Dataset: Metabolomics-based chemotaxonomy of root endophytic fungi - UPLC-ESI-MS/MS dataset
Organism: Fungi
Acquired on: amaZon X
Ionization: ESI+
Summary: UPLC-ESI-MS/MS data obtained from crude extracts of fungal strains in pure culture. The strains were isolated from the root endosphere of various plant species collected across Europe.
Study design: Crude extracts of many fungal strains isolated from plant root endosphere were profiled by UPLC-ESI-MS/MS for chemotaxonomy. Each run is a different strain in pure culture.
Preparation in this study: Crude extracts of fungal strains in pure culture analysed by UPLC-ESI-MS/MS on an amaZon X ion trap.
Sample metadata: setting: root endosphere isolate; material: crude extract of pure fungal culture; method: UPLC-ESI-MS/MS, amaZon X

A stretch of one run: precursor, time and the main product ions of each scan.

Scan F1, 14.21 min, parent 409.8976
133.107; 15,
147.116; 10,
163.162; 5,
171.056; 7,
173.147; 4,
177.131; 5,
187.119; 4,
189.102; 23,
199.047; 6,
215.094; 6,
217.083; 13,
229.110; 7,
243.142; 6,
257.146; 12,
265.186; 5,
267.184; 6,
269.059; 11,
281.120; 6,
283.108; 29,
284.124; 7,
285.149; 100,
286.106; 24,
297.168; 8,
321.147; 10,
325.194; 9,
339.195; 34,
340.226; 7,
391.175; 14

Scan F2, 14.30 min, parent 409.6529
133.149; 11,
136.961; 8,
189.086; 10,
211.114; 23,
243.144; 14,
244.108; 9,
257.150; 12,
265.081; 8,
267.138; 12,
269.159; 18,
282.137; 20,
283.126; 48,
284.153; 11,
285.123; 100,
296.190; 21,
311.194; 16,
321.268; 11,
325.111; 18,
339.172; 34,
351.178; 9,
353.253; 17,
365.236; 8,
373.265; 9,
376.320; 10,
390.268; 10,
391.327; 57,
392.294; 8,
393.251; 10

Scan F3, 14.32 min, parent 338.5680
106.075; 8,
127.022; 7,
134.089; 100,
135.111; 14,
148.991; 4,
157.052; 4,
185.013; 4,
203.214; 4,
211.017; 10,
212.146; 3,
222.116; 4,
226.116; 7,
227.060; 4,
228.053; 3,
240.147; 4,
252.087; 7,
253.029; 13,
263.147; 3,
266.141; 40,
267.190; 73,
268.172; 13,
281.076; 11,
282.110; 4,
283.180; 6,
301.108; 5,
319.290; 13,
321.148; 11,
333.022; 3

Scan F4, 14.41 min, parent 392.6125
113.126; 7,
148.981; 100,
149.992; 13,
166.967; 23,
167.970; 3,
253.155; 4,
259.966; 12,
260.955; 8,
266.997; 3,
267.163; 3,
268.057; 4,
279.087; 48,
280.048; 8,
281.092; 9,
375.260; 3

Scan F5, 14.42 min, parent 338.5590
106.079; 6,
125.141; 8,
134.124; 100,
135.071; 13,
149.077; 16,
156.079; 9,
161.075; 8,
162.053; 8,
165.095; 9,
170.151; 8,
188.997; 8,
199.072; 8,
208.152; 10,
210.137; 8,
226.065; 9,
253.068; 6,
266.163; 30,
267.181; 68,
268.182; 19,
280.024; 13,
281.142; 9,
282.151; 12,
283.168; 8,
301.294; 8,
303.366; 36,
319.147; 9,
319.358; 7,
321.331; 43

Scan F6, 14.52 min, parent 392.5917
113.150; 6,
149.001; 100,
149.998; 8,
151.039; 3,
166.970; 25,
177.135; 3,
199.055; 3,
207.033; 3,
223.117; 4,
249.062; 4,
251.126; 4,
253.145; 5,
260.933; 9,
263.176; 4,
267.115; 6,
268.150; 22,
269.147; 5,
279.084; 43,
280.079; 8,
281.126; 22,
289.214; 3,
290.176; 5,
291.222; 5,
295.178; 4,
323.213; 3,
333.260; 5,
335.158; 3,
375.246; 6

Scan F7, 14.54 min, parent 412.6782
163.101; 3,
183.173; 4,
185.161; 2,
189.102; 4,
192.065; 3,
227.149; 4,
229.143; 2,
231.199; 3,
241.074; 2,
251.200; 4,
267.080; 7,
268.152; 4,
269.122; 14,
270.137; 5,
283.230; 11,
284.175; 3,
287.174; 4,
301.075; 7,
302.108; 2,
309.154; 4,
312.319; 5,
323.151; 3,
335.173; 5,
381.275; 3,
383.354; 4,
393.290; 100,
394.281; 37,
395.330; 7

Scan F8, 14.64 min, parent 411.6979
185.140; 6,
189.016; 12,
227.100; 5,
239.032; 7,
251.116; 5,
253.189; 5,
267.115; 5,
269.138; 5,
271.092; 7,
283.114; 9,
285.079; 11,
287.139; 6,
297.213; 7,
298.153; 50,
298.343; 8,
299.093; 6,
301.073; 26,
309.243; 8,
335.217; 13,
354.282; 7,
367.389; 5,
378.243; 6,
383.354; 10,
392.314; 16,
393.310; 100,
394.253; 25,
395.354; 7,
396.411; 6

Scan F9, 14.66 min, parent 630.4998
225.111; 19,
267.115; 35,
295.232; 13,
313.104; 37,
377.228; 25,
394.229; 24,
395.187; 14,
488.385; 36,
489.407; 12,
514.363; 22,
515.343; 16,
516.450; 20,
556.439; 12,
569.332; 12,
571.365; 17,
583.285; 12,
584.437; 17,
585.531; 20,
591.392; 17,
592.350; 13,
593.289; 20,
594.428; 36,
595.365; 16,
610.534; 14,
611.355; 78,
612.486; 100,
613.388; 44,
614.325; 23

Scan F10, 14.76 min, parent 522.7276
241.960; 5,
251.068; 12,
268.232; 8,
270.317; 89,
271.305; 22,
274.188; 6,
278.084; 5,
296.219; 6,
298.307; 100,
299.339; 17,
300.353; 5,
309.188; 7,
355.235; 5,
370.070; 5,
379.249; 6,
405.363; 5,
411.284; 7,
412.866; 5,
422.116; 6,
463.396; 6,
464.367; 6,
465.327; 6,
482.928; 6,
503.326; 16,
504.362; 17,
505.325; 14,
506.355; 12,
513.335; 6

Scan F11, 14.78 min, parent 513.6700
173.095; 24,
233.062; 22,
234.070; 21,
235.084; 65,
253.117; 28,
327.203; 77,
335.180; 21,
353.274; 24,
423.455; 20,
424.320; 21,
427.257; 32,
429.254; 19,
438.247; 19,
445.296; 38,
449.330; 19,
452.299; 22,
453.323; 19,
455.351; 22,
457.268; 37,
463.279; 20,
468.387; 21,
469.186; 21,
471.246; 21,
493.402; 33,
494.357; 64,
495.322; 100,
496.417; 60,
497.363; 36

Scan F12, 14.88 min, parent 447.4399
149.057; 14,
175.137; 19,
188.147; 14,
193.167; 10,
210.115; 11,
219.110; 30,
221.865; 11,
269.079; 17,
276.243; 17,
310.786; 10,
318.160; 100,
319.072; 19,
321.084; 13,
327.053; 19,
336.250; 49,
338.178; 11,
357.866; 13,
364.178; 13,
375.178; 14,
381.428; 11,
402.495; 11,
402.886; 16,
403.216; 36,
427.261; 14,
429.457; 25,
430.219; 38,
430.971; 29,
431.302; 12

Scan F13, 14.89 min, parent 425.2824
151.178; 9,
155.091; 25,
190.147; 13,
249.036; 9,
259.126; 35,
263.110; 13,
265.107; 20,
266.148; 14,
267.110; 10,
275.158; 10,
279.283; 8,
281.165; 11,
282.217; 14,
283.115; 9,
289.114; 9,
299.192; 11,
303.147; 11,
321.264; 11,
351.189; 9,
365.187; 30,
369.153; 10,
377.362; 15,
391.231; 100,
392.267; 48,
393.156; 11,
393.414; 16,
407.317; 34,
408.293; 17

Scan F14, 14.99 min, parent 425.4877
133.147; 11,
183.084; 20,
185.022; 14,
230.991; 22,
246.178; 16,
265.123; 26,
281.153; 11,
312.276; 16,
313.146; 11,
317.366; 13,
323.210; 14,
349.185; 19,
359.685; 18,
365.184; 88,
367.229; 100,
368.242; 23,
369.252; 35,
378.303; 20,
385.341; 14,
387.225; 13,
389.116; 15,
391.152; 22,
392.171; 13,
406.292; 24,
407.260; 59,
408.269; 17,
409.213; 20,
421.321; 15

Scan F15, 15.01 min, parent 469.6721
149.155; 5,
164.846; 6,
165.026; 6,
213.041; 11,
238.054; 13,
239.039; 7,
268.334; 7,
270.217; 21,
293.209; 5,
320.084; 5,
324.210; 6,
355.257; 28,
365.227; 14,
370.659; 9,
371.179; 6,
372.147; 8,
384.772; 14,
389.302; 7,
390.933; 20,
391.204; 12,
403.741; 9,
423.155; 6,
425.243; 9,
431.116; 6,
434.362; 100,
435.350; 21,
449.182; 5,
450.457; 12

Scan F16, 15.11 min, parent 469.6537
177.089; 22,
212.063; 25,
213.032; 53,
237.108; 24,
256.116; 27,
283.037; 100,
292.098; 24,
338.772; 27,
339.050; 21,
340.177; 24,
342.240; 26,
343.184; 25,
365.256; 23,
389.319; 23,
411.267; 31,
415.324; 24,
422.303; 38,
424.355; 25,
434.255; 35,
437.314; 25,
439.225; 25,
450.352; 39,
451.169; 75,
451.384; 47,
452.247; 59,
452.519; 62,
453.197; 30,
454.773; 21

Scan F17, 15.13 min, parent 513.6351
231.036; 47,
233.088; 85,
255.039; 25,
283.259; 28,
310.803; 20,
327.128; 100,
396.235; 25,
397.403; 21,
409.170; 20,
415.437; 23,
429.207; 22,
444.239; 20,
447.366; 20,
455.329; 20,
458.326; 67,
469.288; 39,
471.404; 53,
477.395; 22,
480.348; 28,
485.536; 23,
494.346; 29,
495.322; 96,
495.924; 30,
496.339; 83,
497.017; 24,
497.333; 58,
502.835; 26,
511.561; 33

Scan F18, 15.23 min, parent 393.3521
134.090; 62,
149.054; 26,
171.048; 29,
173.087; 76,
195.090; 19,
199.042; 23,
211.077; 25,
213.179; 21,
223.072; 16,
225.064; 25,
227.144; 19,
239.228; 18,
251.172; 21,
265.121; 100,
266.117; 91,
267.141; 80,
268.107; 44,
269.140; 23,
279.044; 23,
295.136; 19,
296.152; 23,
307.191; 30,
309.221; 36,
321.183; 37,
322.234; 33,
323.278; 25,
335.264; 20,
373.405; 31

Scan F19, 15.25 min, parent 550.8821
271.114; 7,
293.137; 6,
298.341; 100,
300.274; 5,
311.050; 6,
325.184; 5,
339.253; 9,
343.114; 6,
353.274; 11,
377.258; 5,
393.146; 11,
409.177; 10,
437.288; 6,
477.195; 10,
478.184; 5,
480.277; 5,
481.289; 5,
489.337; 6,
491.303; 9,
492.318; 7,
493.335; 6,
505.247; 10,
517.257; 8,
531.300; 8,
532.372; 13,
533.258; 27,
534.276; 10,
548.499; 9

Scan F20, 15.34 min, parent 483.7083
145.022; 11,
158.991; 11,
177.803; 16,
197.960; 19,
213.025; 36,
239.174; 15,
268.137; 17,
282.978; 24,
283.168; 39,
312.335; 12,
317.068; 12,
362.741; 14,
408.426; 11,
409.285; 12,
410.285; 14,
415.230; 17,
436.238; 15,
437.206; 14,
438.304; 19,
452.281; 15,
453.327; 16,
454.425; 19,
463.300; 16,
464.494; 31,
465.303; 100,
466.368; 33,
467.403; 19,
481.422; 21

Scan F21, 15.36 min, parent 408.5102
195.095; 12,
203.046; 7,
226.140; 33,
227.172; 15,
240.156; 20,
240.972; 7,
252.141; 8,
255.117; 8,
265.140; 8,
268.119; 19,
269.144; 18,
283.180; 7,
308.201; 10,
310.239; 7,
322.205; 6,
325.148; 9,
337.218; 7,
350.316; 98,
351.275; 34,
363.166; 12,
364.276; 30,
365.290; 10,
366.305; 100,
367.199; 17,
380.273; 31,
389.275; 14,
390.293; 30,
391.262; 41

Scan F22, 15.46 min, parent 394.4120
134.096; 100,
135.146; 8,
171.027; 3,
173.085; 16,
213.118; 5,
252.171; 4,
267.147; 4,
268.144; 3,
282.223; 7,
322.262; 23,
323.240; 32,
324.203; 5,
375.251; 3

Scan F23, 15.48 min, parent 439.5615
149.083; 20,
178.959; 19,
198.053; 19,
239.059; 27,
242.128; 45,
243.060; 19,
250.053; 18,
250.928; 23,
258.078; 24,
267.178; 28,
273.179; 25,
281.193; 28,
298.177; 27,
311.366; 20,
365.210; 25,
371.117; 23,
379.303; 25,
403.084; 22,
405.285; 30,
408.276; 60,
411.334; 21,
420.409; 35,
420.881; 35,
421.226; 100,
421.424; 82,
422.069; 32,
422.226; 21,
423.299; 20

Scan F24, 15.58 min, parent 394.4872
133.168; 4,
134.100; 100,
135.002; 8,
165.957; 3,
175.167; 4,
199.094; 4,
200.046; 4,
211.072; 7,
213.050; 3,
225.150; 4,
226.208; 5,
227.119; 8,
241.226; 4,
249.103; 3,
251.226; 6,
253.056; 3,
267.058; 17,
268.146; 77,
269.176; 25,
282.254; 7,
283.231; 3,
309.204; 3,
322.194; 16,
323.214; 40,
324.226; 10,
335.148; 8,
336.303; 7,
375.256; 5

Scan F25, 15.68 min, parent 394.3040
134.081; 35,
135.149; 3,
171.052; 4,
183.099; 5,
199.112; 10,
211.120; 11,
213.105; 5,
223.083; 3,
224.095; 3,
225.138; 5,
249.146; 3,
251.080; 12,
252.181; 3,
253.164; 4,
267.121; 25,
268.151; 100,
269.132; 43,
270.167; 7,
282.207; 4,
283.185; 6,
291.190; 4,
308.158; 3,
309.115; 6,
322.222; 12,
323.179; 14,
335.236; 19,
336.245; 5,
375.277; 8

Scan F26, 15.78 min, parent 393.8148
134.087; 49,
135.054; 3,
199.051; 10,
201.120; 4,
211.073; 5,
223.126; 4,
225.094; 3,
227.126; 3,
235.061; 3,
241.212; 5,
249.185; 4,
251.177; 9,
252.132; 4,
253.121; 5,
265.141; 3,
267.137; 23,
268.147; 100,
269.174; 35,
282.221; 4,
283.200; 4,
291.153; 6,
309.214; 9,
322.229; 23,
323.234; 24,
324.231; 5,
335.234; 16,
336.255; 7,
375.293; 6

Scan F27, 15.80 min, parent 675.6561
331.272; 20,
333.175; 24,
335.182; 19,
336.240; 20,
337.259; 23,
339.157; 54,
350.124; 22,
370.211; 29,
391.322; 44,
394.286; 21,
419.124; 65,
419.272; 26,
453.428; 25,
517.379; 32,
533.210; 19,
541.295; 100,
563.229; 45,
601.369; 37,
602.412; 33,
603.448; 27,
616.557; 35,
638.369; 62,
642.466; 38,
654.866; 27,
656.543; 20,
657.338; 46,
659.417; 27,
673.462; 23

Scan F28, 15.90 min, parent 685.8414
341.084; 30,
349.085; 33,
359.116; 36,
385.339; 60,
405.240; 100,
420.366; 37,
445.366; 34,
459.118; 48,
462.334; 26,
503.151; 44,
510.680; 44,
515.521; 27,
570.397; 30,
599.678; 50,
609.491; 31,
610.303; 33,
615.394; 77,
615.586; 46,
616.353; 87,
618.835; 29,
644.428; 30,
647.550; 52,
649.239; 38,
665.455; 46,
666.303; 42,
676.553; 35,
679.959; 61,
681.494; 28

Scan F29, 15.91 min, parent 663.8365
495.245; 19,
496.266; 12,
497.265; 6,
551.312; 79,
552.298; 27,
553.317; 5,
607.323; 100,
608.354; 24,
609.279; 2

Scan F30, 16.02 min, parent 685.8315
219.085; 22,
347.115; 25,
349.143; 24,
368.212; 32,
389.190; 36,
408.115; 23,
484.335; 27,
514.334; 25,
533.212; 21,
545.836; 20,
571.360; 20,
587.428; 34,
599.085; 21,
609.209; 20,
613.464; 24,
615.429; 100,
616.312; 30,
617.350; 31,
618.491; 31,
648.326; 22,
649.379; 58,
650.490; 26,
662.366; 55,
666.654; 24,
667.384; 66,
668.741; 25,
671.366; 28,
683.399; 28

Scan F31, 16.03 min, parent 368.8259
130.162; 89,
130.949; 2,
177.174; 2,
193.053; 3,
200.149; 3,
238.178; 2,
256.302; 5,
264.210; 2,
297.159; 3,
310.053; 3,
312.323; 100,
313.287; 18,
349.162; 3

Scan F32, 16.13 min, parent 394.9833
134.099; 27,
173.113; 6,
177.131; 10,
211.122; 7,
215.121; 9,
227.132; 6,
241.154; 5,
243.122; 6,
251.205; 8,
253.186; 5,
255.165; 5,
267.141; 7,
268.170; 17,
269.185; 100,
270.165; 14,
271.138; 14,
283.199; 9,
293.221; 8,
311.205; 12,
322.199; 9,
323.174; 8,
323.375; 6,
325.266; 10,
335.256; 7,
337.282; 15,
338.257; 6,
377.301; 23,
378.270; 5

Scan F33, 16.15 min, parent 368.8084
143.084; 7,
148.930; 16,
169.053; 6,
171.203; 7,
173.053; 9,
184.071; 11,
200.117; 8,
213.022; 6,
227.118; 22,
230.172; 9,
236.241; 6,
268.121; 8,
276.084; 6,
299.178; 12,
311.122; 8,
312.318; 100,
313.168; 16,
322.074; 8,
324.298; 28,
325.138; 10,
325.399; 7,
329.023; 14,
338.304; 6,
350.091; 12,
351.081; 6,
351.302; 7,
356.178; 6

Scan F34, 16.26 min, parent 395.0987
134.076; 100,
135.065; 9,
170.062; 7,
173.109; 6,
185.126; 6,
199.081; 10,
211.120; 10,
227.174; 7,
251.135; 17,
252.117; 7,
253.190; 10,
267.100; 15,
268.155; 54,
269.143; 41,
270.135; 11,
282.170; 21,
283.217; 8,
284.091; 6,
311.155; 8,
322.192; 24,
323.268; 53,
335.198; 14,
337.246; 7,
348.201; 6,
375.288; 13,
376.256; 6,
377.286; 21,
378.255; 9

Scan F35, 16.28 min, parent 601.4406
247.140; 11,
280.167; 7,
318.197; 7,
319.197; 12,
321.169; 8,
335.194; 7,
349.140; 31,
350.243; 14,
354.241; 6,
415.218; 10,
457.236; 6,
459.270; 6,
466.349; 6,
485.301; 6,
487.303; 6,
531.462; 6,
532.350; 11,
533.409; 7,
543.538; 6,
555.521; 8,
557.360; 13,
581.506; 8,
582.474; 11,
583.458; 7,
584.382; 5,
585.504; 7,
592.307; 5,
599.442; 100

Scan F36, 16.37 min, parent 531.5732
195.115; 71,
249.240; 22,
251.028; 100,
252.057; 34,
253.081; 46,
283.171; 30,
337.184; 44,
349.099; 81,
350.223; 43,
357.113; 35,
358.243; 26,
359.326; 23,
396.277; 30,
441.385; 28,
470.397; 23,
472.447; 25,
473.482; 25,
481.441; 29,
483.232; 23,
485.275; 30,
487.295; 26,
489.245; 25,
512.340; 46,
513.277; 63,
513.448; 38,
514.409; 62,
515.417; 51,
529.214; 23

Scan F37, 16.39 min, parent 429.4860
122.959; 21,
147.050; 23,
165.048; 48,
189.086; 22,
205.122; 28,
261.087; 100,
273.230; 19,
285.152; 31,
286.142; 34,
295.185; 20,
300.245; 18,
309.252; 50,
311.281; 99,
327.254; 22,
356.299; 20,
357.344; 18,
372.406; 21,
382.022; 21,
387.194; 60,
392.231; 37,
401.336; 53,
402.803; 25,
405.814; 27,
409.339; 28,
410.271; 86,
411.328; 39,
412.253; 72,
427.253; 18

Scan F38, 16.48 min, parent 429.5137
149.154; 17,
165.000; 20,
226.903; 19,
231.115; 17,
261.069; 88,
287.835; 21,
298.172; 40,
304.172; 18,
309.315; 54,
311.371; 100,
318.215; 18,
340.241; 19,
343.124; 18,
362.243; 17,
362.815; 27,
367.174; 21,
369.146; 25,
373.086; 19,
383.240; 28,
392.202; 18,
395.373; 43,
399.209; 31,
409.360; 24,
410.338; 70,
411.266; 76,
412.327; 71,
413.341; 21,
414.325; 19

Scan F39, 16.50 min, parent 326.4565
184.103; 4,
186.211; 100,
187.096; 6,
224.178; 2,
225.065; 4,
233.101; 3,
239.224; 5,
269.174; 4,
284.241; 2,
313.282; 3

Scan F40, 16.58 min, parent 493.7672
269.108; 14,
270.100; 2,
381.241; 100,
382.233; 22,
383.230; 4

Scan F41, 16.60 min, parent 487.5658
167.947; 10,
190.182; 7,
201.024; 10,
203.164; 7,
215.209; 9,
225.185; 10,
234.996; 9,
279.909; 9,
282.272; 11,
298.084; 7,
305.112; 100,
306.168; 14,
307.142; 9,
317.099; 8,
329.147; 7,
335.153; 9,
337.192; 9,
371.084; 8,
408.272; 8,
426.235; 7,
432.747; 12,
436.358; 10,
439.366; 10,
441.079; 17,
445.384; 11,
468.504; 18,
469.310; 11,
471.270; 14

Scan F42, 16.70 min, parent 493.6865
223.121; 2,
269.094; 13,
381.255; 100,
382.258; 22

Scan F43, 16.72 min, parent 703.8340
243.053; 4,
257.115; 4,
259.178; 5,
263.066; 25,
264.074; 10,
285.081; 4,
286.084; 4,
355.053; 6,
375.059; 5,
403.224; 11,
409.022; 6,
419.144; 95,
420.070; 8,
483.397; 3,
491.334; 4,
493.553; 4,
525.443; 4,
553.304; 5,
569.387; 100,
570.335; 40,
571.352; 5,
577.491; 6,
584.449; 4,
627.428; 4,
634.741; 3,
635.334; 21,
642.053; 5,
656.912; 4

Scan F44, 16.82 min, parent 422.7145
134.075; 33,
135.130; 2,
148.110; 12,
149.059; 3,
162.117; 3,
195.021; 4,
296.221; 15,
322.223; 9,
323.219; 3,
336.226; 100,
337.232; 32,
338.243; 6,
350.277; 6,
351.278; 6,
392.154; 2

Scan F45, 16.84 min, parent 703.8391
216.928; 14,
263.070; 24,
312.995; 16,
318.209; 18,
335.263; 26,
336.141; 21,
350.223; 13,
376.267; 16,
377.025; 23,
404.208; 17,
419.164; 94,
420.237; 16,
546.140; 15,
546.494; 20,
549.928; 14,
550.278; 13,
569.328; 100,
570.273; 21,
575.307; 49,
583.517; 21,
584.288; 22,
635.313; 18,
656.574; 17,
657.399; 19,
670.366; 17,
671.741; 16,
685.365; 22,
696.043; 14

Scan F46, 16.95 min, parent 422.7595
134.120; 17,
148.097; 12,
149.087; 2,
296.175; 3,
322.239; 8,
323.332; 3,
336.246; 100,
337.266; 30,
338.286; 7,
350.278; 11,
351.239; 5,
378.240; 2

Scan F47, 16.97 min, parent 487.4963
161.031; 16,
163.099; 24,
189.131; 12,
190.143; 12,
191.071; 17,
201.070; 11,
203.038; 14,
217.052; 16,
245.080; 12,
259.130; 13,
269.103; 16,
297.058; 12,
305.100; 100,
306.085; 12,
331.199; 24,
339.223; 13,
341.197; 13,
349.120; 12,
413.248; 18,
425.442; 12,
427.273; 13,
437.312; 14,
441.290; 21,
467.462; 29,
469.267; 20,
470.340; 28,
471.279; 30,
485.404; 14

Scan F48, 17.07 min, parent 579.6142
283.053; 57,
312.198; 54,
336.339; 44,
349.216; 67,
351.188; 49,
357.232; 59,
361.210; 57,
406.179; 45,
437.210; 54,
443.342; 51,
446.308; 48,
447.266; 44,
466.390; 63,
491.116; 70,
505.263; 54,
518.329; 77,
519.314; 51,
531.615; 43,
533.464; 100,
534.076; 57,
535.291; 58,
553.773; 46,
556.178; 47,
560.456; 97,
562.364; 57,
562.672; 45,
563.289; 51,
577.334; 50

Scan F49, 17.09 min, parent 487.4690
147.088; 9,
162.108; 8,
163.141; 13,
174.928; 10,
189.002; 13,
213.036; 10,
231.061; 8,
234.956; 8,
236.066; 8,
259.206; 11,
283.124; 10,
305.108; 100,
306.123; 14,
315.081; 10,
329.275; 8,
357.153; 11,
359.128; 17,
381.366; 9,
403.286; 8,
413.185; 21,
428.484; 8,
429.234; 12,
441.390; 16,
442.351; 7,
467.275; 23,
468.355; 19,
470.439; 37,
471.278; 13

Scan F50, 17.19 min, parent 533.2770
195.071; 63,
196.045; 6,
219.991; 3,
229.109; 4,
251.064; 19,
261.273; 4,
267.234; 3,
274.928; 3,
279.182; 4,
296.201; 3,
339.311; 7,
340.302; 5,
349.109; 22,
350.152; 7,
353.303; 3,
361.247; 3,
362.208; 4,
411.204; 3,
451.236; 3,
472.142; 7,
481.368; 4,
487.177; 4,
505.363; 3,
514.333; 6,
515.538; 3,
516.148; 3,
516.545; 10,
531.360; 100

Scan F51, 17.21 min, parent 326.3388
111.108; 2,
184.210; 11,
186.215; 100,
240.200; 2,
265.236; 2,
269.045; 7,
294.241; 2,
308.241; 3,
309.134; 2
